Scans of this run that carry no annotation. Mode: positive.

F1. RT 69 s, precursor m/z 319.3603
148.9908 / 27 | 151.0908 / 23 | 161.0758 / 23 | 162.0220 / 37 | 165.1964 / 32 | 166.9596 / 27 | 174.9904 / 30 | 180.9623 / 47 | 187.0213 / 22 | 188.8966 / 33 | 204.8354 / 29 | 205.0379 / 45 | 215.0386 / 24 | 230.9946 / 331 | 231.8662 / 69 | 232.9738 / 45 | 240.9660 / 62 | 241.1308 / 51 | 249.0042 / 122 | 249.7433 / 31 | 250.0296 / 37 | 255.0647 / 21 | 257.1269 / 81 | 258.8965 / 36 | 266.9038 / 73 | 267.0856 / 100 | 273.9850 / 37 | 274.9290 / 44 | 276.8718 / 23 | 283.0778 / 753 | 284.2313 / 50 | 286.9958 / 60 | 300.1355 / 74 | 301.0838 / 1000 | 302.0539 / 199 | 308.0154 / 38

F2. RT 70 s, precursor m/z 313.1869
107.1158 / 411 | 108.0519 / 135 | 117.1060 / 345 | 127.0215 / 227 | 132.8968 / 191 | 137.1578 / 446 | 138.9591 / 103 | 144.9595 / 319 | 146.9903 / 195 | 165.0528 / 851 | 172.0839 / 132 | 177.1386 / 768 | 197.0217 / 179 | 197.8661 / 654 | 199.0518 / 97 | 200.0529 / 446 | 201.0837 / 224 | 213.0215 / 221 | 215.1157 / 401 | 219.2405 / 597 | 226.9282 / 234 | 228.1782 / 282 | 231.1676 / 848 | 237.0680 / 450 | 239.8344 / 206 | 245.8960 / 259 | 257.1832 / 1000 | 267.2407 / 227 | 271.2083 / 93 | 275.1157 / 227 | 276.1139 / 172 | 291.2092 / 193 | 293.2090 / 241 | 295.0532 / 587 | 295.9888 / 107 | 297.2754 / 157

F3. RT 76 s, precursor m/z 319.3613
137.1673 / 78 | 151.0490 / 86 | 155.9909 / 104 | 169.0219 / 54 | 177.0529 / 130 | 200.9849 / 66 | 203.0218 / 46 | 217.1674 / 87 | 218.9587 / 70 | 227.8040 / 86 | 231.0394 / 371 | 231.8656 / 57 | 232.0594 / 141 | 232.9595 / 139 | 249.0954 / 63 | 255.0844 / 78 | 257.1573 / 186 | 258.0219 / 48 | 265.0003 / 62 | 265.2285 / 46 | 266.9954 / 63 | 268.0129 / 54 | 271.9908 / 55 | 274.8033 / 49 | 275.2408 / 80 | 282.8149 / 449 | 283.1176 / 996 | 284.0616 / 377 | 290.0516 / 109 | 297.0220 / 53 | 300.2867 / 95 | 300.7111 / 61 | 301.0736 / 1000 | 301.2843 / 53 | 302.1143 / 422 | 303.1469 / 51

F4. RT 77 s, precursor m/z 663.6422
313.9282 / 41 | 330.2094 / 43 | 332.0218 / 54 | 333.9832 / 46 | 335.2029 / 41 | 354.0423 / 53 | 359.3780 / 30 | 376.9298 / 60 | 408.0846 / 26 | 449.1879 / 46 | 450.5219 / 33 | 454.1156 / 61 | 469.1157 / 30 | 495.2609 / 277 | 496.2089 / 122 | 497.2652 / 68 | 540.0839 / 24 | 549.2253 / 55 | 551.2628 / 838 | 552.2202 / 283 | 552.5421 / 27 | 553.2744 / 75 | 569.2718 / 37 | 587.9421 / 38 | 600.1532 / 25 | 600.5877 / 41 | 602.1222 / 39 | 603.8025 / 53 | 607.3030 / 1000 | 607.9621 / 71 | 608.3094 / 334 | 616.1795 / 30 | 630.4062 / 63 | 645.1917 / 47 | 645.3975 / 28 | 646.3033 / 42

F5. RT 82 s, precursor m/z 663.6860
332.1724 / 36 | 333.1781 / 29 | 334.1910 / 80 | 337.1382 / 26 | 491.5571 / 24 | 495.2565 / 257 | 496.2140 / 175 | 496.5105 / 45 | 503.9290 / 68 | 547.6793 / 34 | 549.2313 / 38 | 551.2880 / 769 | 551.7029 / 33 | 551.8877 / 60 | 552.3126 / 326 | 563.9296 / 26 | 568.3031 / 39 | 587.7092 / 35 | 589.3342 / 39 | 599.0850 / 29 | 607.3124 / 1000 | 608.3464 / 189 | 609.1895 / 96 | 615.9290 / 29 | 616.1503 / 63 | 618.3346 / 32 | 619.0519 / 25 | 620.8656 / 34 | 622.0407 / 70 | 637.9591 / 24 | 641.5847 / 24 | 643.7408 / 30 | 646.4308 / 30 | 648.8043 / 34 | 653.6470 / 53 | 660.1465 / 24

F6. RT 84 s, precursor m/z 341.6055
103.0213 / 85 | 108.9905 / 562 | 111.0217 / 134 | 123.1125 / 1000 | 139.1732 / 67 | 166.0674 / 214 | 186.9902 / 145 | 199.1363 / 395 | 205.1468 / 263 | 209.1780 / 1000 | 227.2717 / 162 | 231.0879 / 31 | 254.0215 / 171 | 261.0833 / 82 | 268.2059 / 44 | 271.0486 / 49 | 282.2092 / 296 | 294.7702 / 106 | 303.9307 / 639 | 305.7702 / 125 | 313.0849 / 298 | 319.7403 / 138 | 321.8025 / 165 | 322.0573 / 270 | 322.3393 / 289 | 323.0064 / 280 | 323.2217 / 124

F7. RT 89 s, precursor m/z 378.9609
107.0838 / 141 | 133.1466 / 157 | 145.1100 / 703 | 149.0768 / 285 | 156.9931 / 435 | 158.9347 / 189 | 159.1603 / 225 | 161.0552 / 223 | 168.0531 / 163 | 171.0688 / 334 | 172.0794 / 233 | 183.1725 / 124 | 185.1454 / 406 | 199.1305 / 271 | 211.0844 / 141 | 225.1461 / 297 | 251.0852 / 342 | 253.1049 / 1000 | 254.2094 / 171 | 255.0845 / 164 | 259.0220 / 235 | 267.9203 / 218 | 278.1469 / 272 | 294.3656 / 119 | 295.1772 / 553 | 305.0843 / 170 | 309.1107 / 329 | 317.2695 / 191 | 332.2975 / 179 | 334.0254 / 541 | 338.7715 / 129 | 355.3968 / 119 | 359.0842 / 122 | 364.1785 / 157 | 370.0540 / 159 | 372.0863 / 140

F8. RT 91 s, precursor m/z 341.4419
109.0839 / 806 | 130.0843 / 353 | 137.0265 / 112 | 152.1782 / 431 | 164.1468 / 375 | 164.9600 / 390 | 199.1770 / 127 | 215.0525 / 240 | 227.0533 / 214 | 230.9593 / 543 | 263.9910 / 289 | 266.2400 / 268 | 269.0173 / 57 | 269.2766 / 85 | 278.1467 / 266 | 285.2077 / 883 | 295.2098 / 603 | 304.3030 / 642 | 312.2024 / 1000 | 321.2410 / 266 | 322.3170 / 690 | 322.9061 / 464 | 323.2564 / 437 | 324.3295 / 45 | 327.1783 / 466

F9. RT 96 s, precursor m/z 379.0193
111.0488 / 208 | 142.9905 / 255 | 145.0400 / 321 | 152.0531 / 164 | 155.0531 / 366 | 157.0685 / 958 | 159.0845 / 1000 | 160.0758 / 189 | 171.1404 / 704 | 175.0220 / 237 | 183.0532 / 345 | 185.0744 / 344 | 197.1257 / 222 | 198.0218 / 171 | 199.1024 / 312 | 213.0548 / 214 | 219.1159 / 154 | 251.0743 / 424 | 252.1715 / 267 | 253.1370 / 832 | 254.1168 / 395 | 265.0842 / 249 | 268.2722 / 167 | 271.3192 / 717 | 293.0529 / 213 | 295.2021 / 601 | 297.0935 / 216 | 309.1679 / 521 | 316.9592 / 221 | 334.1730 / 254 | 337.8246 / 331 | 359.7415 / 210 | 360.2665 / 226 | 363.3343 / 206 | 367.1156 / 169 | 376.9939 / 262

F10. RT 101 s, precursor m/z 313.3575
109.0479 / 1000 | 110.0213 / 238 | 123.1503 / 279 | 125.1158 / 210 | 131.1445 / 440 | 135.1321 / 500 | 139.0245 / 284 | 144.9901 / 76 | 150.9594 / 564 | 152.9590 / 164 | 165.0521 / 71 | 179.2089 / 97 | 211.0524 / 345 | 219.2719 / 231 | 225.8962 / 106 | 237.1470 / 430 | 253.0707 / 744 | 254.0219 / 463 | 255.1421 / 623 | 258.2719 / 580 | 269.3135 / 130 | 276.9908 / 648 | 295.0828 / 721 | 296.1645 / 556

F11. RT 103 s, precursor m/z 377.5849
133.0531 / 67 | 142.1006 / 193 | 145.1157 / 122 | 156.9988 / 156 | 157.1982 / 99 | 159.0498 / 514 | 161.0925 / 175 | 168.9610 / 118 | 171.0164 / 134 | 172.0838 / 117 | 188.0842 / 64 | 195.0266 / 218 | 207.1477 / 123 | 209.1314 / 85 | 213.1484 / 73 | 223.0248 / 122 | 226.2727 / 80 | 234.9589 / 81 | 251.1408 / 1000 | 252.1023 / 154 | 254.0532 / 64 | 255.0843 / 66 | 265.2008 / 131 | 269.0531 / 150 | 276.2405 / 66 | 277.1814 / 97 | 279.1625 / 132 | 281.1467 / 75 | 287.3321 / 120 | 297.2827 / 214 | 332.9633 / 173 | 353.0844 / 61 | 359.2112 / 194 | 361.0089 / 112 | 362.3656 / 69 | 372.1154 / 103

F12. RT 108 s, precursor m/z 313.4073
103.0215 / 217 | 109.0528 / 209 | 110.1115 / 43 | 121.0784 / 159 | 123.0029 / 252 | 135.1751 / 344 | 137.0920 / 252 | 165.1157 / 585 | 182.9901 / 275 | 185.1979 / 27 | 186.8349 / 354 | 195.1151 / 200 | 196.9910 / 353 | 211.2032 / 437 | 224.0534 / 315 | 228.0220 / 475 | 228.2777 / 430 | 234.0847 / 253 | 236.9271 / 89 | 238.7448 / 33 | 239.0612 / 190 | 248.9281 / 217 | 251.1153 / 286 | 255.2223 / 1000 | 256.1159 / 445 | 256.9595 / 260 | 257.2407 / 751 | 269.1598 / 219 | 270.1143 / 109 | 277.0219 / 335 | 285.0843 / 368 | 291.1768 / 102 | 294.1107 / 67 | 295.0872 / 345 | 296.3030 / 629 | 297.0178 / 817

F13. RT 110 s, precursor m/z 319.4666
119.0216 / 23 | 123.0838 / 61 | 133.1465 / 52 | 137.1158 / 50 | 162.1155 / 49 | 164.9316 / 86 | 173.0221 / 39 | 181.0217 / 26 | 191.1466 / 36 | 202.9907 / 73 | 204.0530 / 50 | 205.0664 / 42 | 207.0834 / 29 | 212.9593 / 39 | 217.0511 / 84 | 221.0824 / 32 | 230.9887 / 414 | 237.0222 / 100 | 249.0096 / 102 | 257.1477 / 167 | 258.0698 / 75 | 258.8970 / 64 | 265.0252 / 88 | 266.0942 / 46 | 266.8142 / 98 | 268.0531 / 75 | 283.1510 / 664 | 284.0278 / 197 | 284.1875 / 59 | 288.9927 / 61 | 289.9899 / 43 | 301.0563 / 1000 | 301.8034 / 30 | 302.1170 / 146 | 303.0256 / 35 | 305.1463 / 24

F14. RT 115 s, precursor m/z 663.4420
332.9906 / 36 | 334.0717 / 58 | 449.3030 / 33 | 483.0844 / 50 | 495.2306 / 320 | 496.1826 / 152 | 496.4141 / 45 | 497.1668 / 42 | 544.6317 / 36 | 549.1406 / 124 | 549.9906 / 45 | 551.2943 / 816 | 552.1362 / 224 | 552.3227 / 73 | 553.9028 / 45 | 554.9915 / 33 | 559.0533 / 49 | 586.2097 / 48 | 588.7773 / 38 | 599.9609 / 29 | 601.8051 / 111 | 604.9269 / 57 | 606.9588 / 101 | 607.3036 / 1000 | 608.3173 / 470 | 616.7443 / 29 | 618.9280 / 41 | 626.2725 / 40 | 627.0394 / 54 | 628.2090 / 55 | 633.9288 / 36 | 643.4268 / 43 | 645.0530 / 42 | 645.3990 / 52 | 647.6124 / 74 | 659.7956 / 76

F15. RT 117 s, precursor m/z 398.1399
131.1155 / 316 | 135.0844 / 331 | 169.0844 / 359 | 171.2094 / 344 | 175.0607 / 400 | 185.1158 / 256 | 217.1489 / 314 | 226.0221 / 296 | 241.1316 / 275 | 253.1772 / 376 | 253.7744 / 282 | 270.0811 / 251 | 271.1598 / 1000 | 272.1224 / 330 | 289.1157 / 457 | 294.0219 / 308 | 301.0218 / 258 | 307.1627 / 258 | 311.0955 / 539 | 312.7104 / 340 | 314.2094 / 366 | 323.1780 / 390 | 326.1795 / 279 | 327.3031 / 251 | 337.2003 / 535 | 363.1798 / 514 | 364.2514 / 858 | 366.0824 / 278 | 374.8968 / 336 | 377.3983 / 281 | 378.1714 / 741 | 379.0191 / 326 | 379.3257 / 497 | 381.1473 / 681 | 383.7092 / 365 | 384.0269 / 260

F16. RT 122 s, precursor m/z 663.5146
224.0219 / 48 | 279.9919 / 63 | 332.1154 / 31 | 334.1120 / 54 | 334.9930 / 48 | 337.2243 / 46 | 383.8969 / 50 | 406.1021 / 63 | 449.2169 / 49 | 481.1357 / 49 | 495.3280 / 312 | 496.1296 / 100 | 499.0851 / 39 | 509.7403 / 32 | 549.1338 / 35 | 551.2357 / 1000 | 552.2856 / 293 | 552.6200 / 109 | 553.3060 / 63 | 575.9906 / 42 | 577.7976 / 45 | 605.7727 / 43 | 607.2572 / 622 | 607.5525 / 153 | 608.2206 / 96 | 608.3961 / 60 | 615.8892 / 88 | 617.7585 / 70 | 628.9806 / 37 | 638.9342 / 37 | 643.4905 / 56 | 643.8381 / 41 | 646.4329 / 32 | 654.2414 / 52 | 657.4280 / 35 | 662.0103 / 33

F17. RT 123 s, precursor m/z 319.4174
134.0843 / 25 | 181.9908 / 55 | 187.0241 / 205 | 188.1155 / 30 | 203.0218 / 68 | 205.0074 / 33 | 215.0736 / 55 | 217.0529 / 30 | 219.1156 / 82 | 220.9594 / 38 | 223.0218 / 28 | 231.0163 / 546 | 232.8552 / 26 | 242.1157 / 68 | 249.0195 / 154 | 252.9904 / 62 | 257.1314 / 70 | 257.8036 / 61 | 259.0530 / 131 | 259.9909 / 25 | 260.9967 / 56 | 265.3054 / 138 | 266.9643 / 31 | 267.2834 / 71 | 268.0524 / 25 | 274.1780 / 28 | 275.2081 / 45 | 277.0841 / 69 | 277.8967 / 50 | 283.0849 / 1000 | 284.0767 / 30 | 286.8974 / 44 | 287.8969 / 51 | 300.1408 / 107 | 301.1051 / 900 | 302.1121 / 134

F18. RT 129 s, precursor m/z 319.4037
165.0813 / 21 | 174.9593 / 22 | 175.9594 / 67 | 178.9901 / 51 | 180.9051 / 70 | 205.1015 / 55 | 215.1396 / 99 | 216.0533 / 32 | 217.0476 / 38 | 218.9915 / 57 | 229.1467 / 21 | 231.0274 / 317 | 233.0840 / 38 | 250.0235 / 83 | 257.0676 / 47 | 264.1156 / 69 | 265.0974 / 133 | 266.9739 / 176 | 267.1985 / 95 | 272.9595 / 49 | 274.1194 / 50 | 275.2090 / 55 | 283.0741 / 787 | 284.0956 / 145 | 288.9904 / 21 | 294.8969 / 67 | 295.7086 / 27 | 300.1840 / 83 | 301.1100 / 1000 | 302.0579 / 186 | 305.3262 / 93 | 305.9909 / 24 | 315.9568 / 35

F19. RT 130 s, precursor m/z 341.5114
109.0810 / 344 | 117.1139 / 197 | 137.1055 / 38 | 191.1469 / 721 | 215.0205 / 278 | 229.1468 / 602 | 233.0799 / 95 | 235.9281 / 689 | 243.1770 / 200 | 249.2405 / 520 | 260.0218 / 846 | 261.1781 / 342 | 267.1158 / 528 | 271.8969 / 411 | 285.2031 / 805 | 290.9345 / 303 | 294.8974 / 726 | 296.9904 / 307 | 297.3679 / 415 | 314.2092 / 584 | 314.9896 / 243 | 322.0830 / 224 | 322.9919 / 857 | 323.2816 / 31 | 324.2410 / 1000 | 325.9266 / 179 | 328.0172 / 131 | 337.0837 / 171 | 339.8011 / 152

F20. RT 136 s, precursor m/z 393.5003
110.8961 / 123 | 121.0099 / 175 | 123.0531 / 304 | 134.9906 / 169 | 171.1776 / 158 | 209.1412 / 186 | 211.0008 / 215 | 217.1469 / 129 | 224.0880 / 405 | 226.0845 / 197 | 237.2717 / 129 | 241.1159 / 201 | 247.2406 / 304 | 250.1887 / 125 | 251.0200 / 112 | 259.2849 / 176 | 267.1479 / 220 | 268.0894 / 1000 | 285.1782 / 120 | 293.1793 / 187 | 302.0837 / 126 | 307.1904 / 350 | 318.1248 / 261 | 319.2094 / 173 | 325.3594 / 166 | 334.1158 / 182 | 335.0701 / 264 | 335.2394 / 194 | 341.9915 / 195 | 347.7722 / 126 | 355.4120 / 358 | 370.4557 / 213 | 375.4141 / 313 | 376.2731 / 705 | 377.2952 / 201 | 384.0692 / 133

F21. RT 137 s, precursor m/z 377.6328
129.0789 / 169 | 155.1231 / 80 | 157.0548 / 106 | 159.1831 / 262 | 169.1149 / 82 | 171.0664 / 615 | 172.0927 / 170 | 173.1958 / 97 | 183.9928 / 99 | 196.0532 / 120 | 197.2060 / 145 | 201.2413 / 86 | 223.0831 / 131 | 225.2410 / 79 | 226.9904 / 91 | 235.0971 / 131 | 249.2031 / 292 | 251.1120 / 1000 | 252.0659 / 293 | 253.1571 / 434 | 270.1155 / 80 | 277.9905 / 109 | 293.1068 / 82 | 295.1738 / 143 | 296.2743 / 94 | 305.1779 / 81 | 319.7733 / 94 | 335.1780 / 89 | 337.1269 / 133 | 351.2407 / 116 | 356.0569 / 114 | 356.9684 / 118 | 358.0261 / 76 | 359.9060 / 86 | 361.2803 / 228 | 374.6717 / 99

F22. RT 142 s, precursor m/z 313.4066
109.1109 / 1000 | 123.0844 / 219 | 141.1779 / 251 | 174.9906 / 157 | 193.1763 / 61 | 209.1784 / 170 | 214.2404 / 159 | 221.2704 / 66 | 228.1158 / 168 | 234.1445 / 56 | 239.0872 / 50 | 255.1155 / 271 | 255.8966 / 120 | 257.2096 / 401 | 258.1873 / 113 | 266.2670 / 44 | 266.9569 / 76 | 267.1510 / 178 | 271.3029 / 266 | 276.1164 / 356 | 277.0219 / 221 | 295.0758 / 739 | 296.2406 / 108 | 296.9302 / 353 | 297.1138 / 264

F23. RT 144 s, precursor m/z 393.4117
144.0469 / 172 | 159.0229 / 162 | 173.0789 / 238 | 181.0686 / 125 | 187.0414 / 251 | 199.0691 / 414 | 218.1470 / 126 | 227.1498 / 171 | 244.0531 / 162 | 249.1470 / 184 | 251.1484 / 640 | 253.2089 / 185 | 254.0530 / 133 | 265.0219 / 124 | 266.0100 / 141 | 267.0950 / 539 | 268.1652 / 1000 | 269.1177 / 702 | 273.2090 / 126 | 283.1962 / 406 | 309.1779 / 163 | 311.2234 / 174 | 318.1786 / 180 | 330.9908 / 141 | 335.2115 / 289 | 361.0218 / 272 | 373.9720 / 146 | 374.2930 / 347 | 375.1479 / 197 | 375.4274 / 157 | 375.9381 / 440 | 376.1487 / 236 | 376.3421 / 384 | 377.1634 / 243 | 377.3959 / 195 | 384.1472 / 167

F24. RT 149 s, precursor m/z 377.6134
107.0875 / 102 | 129.0622 / 130 | 156.9996 / 117 | 157.1382 / 85 | 159.1336 / 383 | 169.0891 / 119 | 171.0463 / 327 | 184.0533 / 92 | 184.9907 / 85 | 186.1782 / 115 | 186.9594 / 117 | 189.1155 / 141 | 195.0235 / 130 | 196.0371 / 118 | 197.1999 / 237 | 199.1674 / 164 | 223.2446 / 96 | 224.1568 / 190 | 225.1659 / 153 | 231.1782 / 76 | 249.1147 / 108 | 251.1269 / 1000 | 252.2018 / 182 | 253.1364 / 423 | 253.3156 / 138 | 270.2405 / 98 | 277.9637 / 98 | 291.0898 / 110 | 293.1265 / 359 | 323.1154 / 90 | 350.0934 / 244 | 356.1158 / 71 | 359.1970 / 156 | 359.9206 / 98 | 360.2732 / 156 | 361.2644 / 271

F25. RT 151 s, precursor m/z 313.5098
109.1332 / 468 | 123.1458 / 129 | 137.1029 / 224 | 166.1471 / 141 | 199.0841 / 180 | 204.7680 / 58 | 205.1450 / 160 | 206.1151 / 163 | 211.9901 / 74 | 225.0219 / 1000 | 226.2086 / 135 | 227.1465 / 160 | 229.0842 / 188 | 229.9600 / 219 | 237.2714 / 97 | 238.0842 / 146 | 241.1473 / 166 | 245.0844 / 233 | 251.9905 / 332 | 254.1155 / 298 | 257.1615 / 919 | 264.1473 / 307 | 267.0534 / 446 | 267.8645 / 89 | 269.3343 / 333 | 271.0214 / 187 | 275.0549 / 117 | 277.0831 / 88 | 278.1155 / 374 | 283.2746 / 58 | 283.7096 / 872 | 285.7407 / 472 | 294.1044 / 56 | 295.9908 / 382 | 296.8960 / 654 | 299.1157 / 318

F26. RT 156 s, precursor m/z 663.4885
212.1153 / 59 | 332.0533 / 83 | 334.0353 / 112 | 385.9282 / 61 | 408.1469 / 61 | 485.4282 / 59 | 495.1785 / 295 | 496.1768 / 319 | 496.4649 / 87 | 521.3969 / 99 | 549.2098 / 238 | 550.2410 / 88 | 550.4023 / 94 | 551.2223 / 829 | 552.2612 / 579 | 553.2962 / 113 | 571.3031 / 61 | 589.8032 / 99 | 600.6788 / 98 | 602.1804 / 80 | 607.2405 / 1000 | 607.5602 / 199 | 608.3389 / 385 | 609.3055 / 93 | 616.3660 / 100 | 623.8344 / 77 | 626.0479 / 94 | 627.1920 / 115 | 633.0588 / 93 | 634.2469 / 105 | 642.4243 / 168 | 643.8273 / 77 | 644.0920 / 61 | 645.1054 / 120 | 646.9120 / 80 | 647.2021 / 84

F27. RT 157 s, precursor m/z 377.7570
143.0311 / 144 | 145.1308 / 257 | 155.0446 / 225 | 157.1500 / 181 | 158.0217 / 104 | 159.0623 / 464 | 171.1393 / 577 | 172.0843 / 141 | 197.0280 / 541 | 199.0845 / 102 | 201.2010 / 113 | 208.9949 / 237 | 213.1783 / 141 | 215.0841 / 124 | 217.1470 / 99 | 219.2406 / 256 | 249.0854 / 269 | 250.0809 / 94 | 251.0796 / 1000 | 252.1356 / 463 | 252.9284 / 109 | 253.1669 / 423 | 269.2076 / 175 | 273.1907 / 121 | 279.1181 / 202 | 293.0263 / 170 | 305.1779 / 129 | 308.1151 / 98 | 309.1426 / 275 | 314.2100 / 114 | 320.0312 / 115 | 332.0712 / 120 | 350.7414 / 195 | 356.3049 / 184 | 363.0538 / 120 | 366.8664 / 148

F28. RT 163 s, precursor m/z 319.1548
151.0104 / 41 | 155.9281 / 104 | 177.1382 / 52 | 180.9088 / 66 | 187.0432 / 91 | 189.0256 / 111 | 193.1779 / 64 | 201.0533 / 54 | 203.0441 / 65 | 205.1157 / 87 | 212.9902 / 37 | 213.8970 / 40 | 217.0281 / 162 | 231.1004 / 201 | 231.2819 / 59 | 232.0670 / 45 | 232.9286 / 53 | 248.9821 / 120 | 251.2101 / 69 | 255.0766 / 58 | 257.0116 / 162 | 261.1151 / 67 | 264.8976 / 218 | 265.2536 / 65 | 267.1742 / 37 | 268.0530 / 66 | 268.8910 / 105 | 280.8032 / 106 | 283.0510 / 914 | 283.2023 / 335 | 284.0557 / 104 | 299.1038 / 176 | 299.3073 / 125 | 300.2507 / 62 | 301.0558 / 1000 | 302.0938 / 62

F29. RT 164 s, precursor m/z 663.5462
332.1112 / 78 | 336.0529 / 55 | 343.2719 / 49 | 441.2408 / 55 | 465.1778 / 40 | 495.2297 / 280 | 496.1845 / 89 | 547.9291 / 52 | 548.7407 / 43 | 549.8663 / 83 | 551.2419 / 991 | 551.4769 / 96 | 552.2183 / 379 | 552.5176 / 85 | 553.3311 / 127 | 559.2717 / 65 | 566.9904 / 72 | 572.9910 / 42 | 576.1158 / 88 | 594.7452 / 81 | 601.0587 / 67 | 603.2096 / 68 | 603.4047 / 46 | 607.2957 / 1000 | 608.2131 / 127 | 608.6320 / 70 | 609.2784 / 92 | 611.0292 / 84 | 616.7918 / 74 | 626.2162 / 48 | 643.9880 / 44 | 644.6991 / 113 | 645.5840 / 42 | 646.5558 / 47 | 648.1476 / 58 | 658.1784 / 50

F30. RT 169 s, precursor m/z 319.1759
123.9906 / 43 | 132.0525 / 24 | 181.1310 / 40 | 187.0219 / 58 | 200.9896 / 22 | 205.1780 / 56 | 214.9281 / 36 | 216.9542 / 50 | 217.1598 / 49 | 219.0215 / 34 | 219.8657 / 47 | 222.0844 / 43 | 231.0093 / 254 | 231.9272 / 21 | 249.0727 / 91 | 255.0647 / 72 | 257.1824 / 71 | 257.3072 / 26 | 258.0223 / 22 | 265.1760 / 69 | 267.0135 / 212 | 268.0840 / 56 | 271.8968 / 70 | 282.2410 / 45 | 283.0808 / 477 | 290.0218 / 55 | 298.9958 / 101 | 299.2133 / 122 | 300.2209 / 55 | 301.0812 / 1000 | 302.0782 / 107

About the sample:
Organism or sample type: Fungi
MS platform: amaZon X
Preparation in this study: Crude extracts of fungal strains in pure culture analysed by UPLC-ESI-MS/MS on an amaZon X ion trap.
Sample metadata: method: UPLC-ESI-MS/MS, amaZon X; setting: root endosphere isolate; material: crude extract of pure fungal culture
Project: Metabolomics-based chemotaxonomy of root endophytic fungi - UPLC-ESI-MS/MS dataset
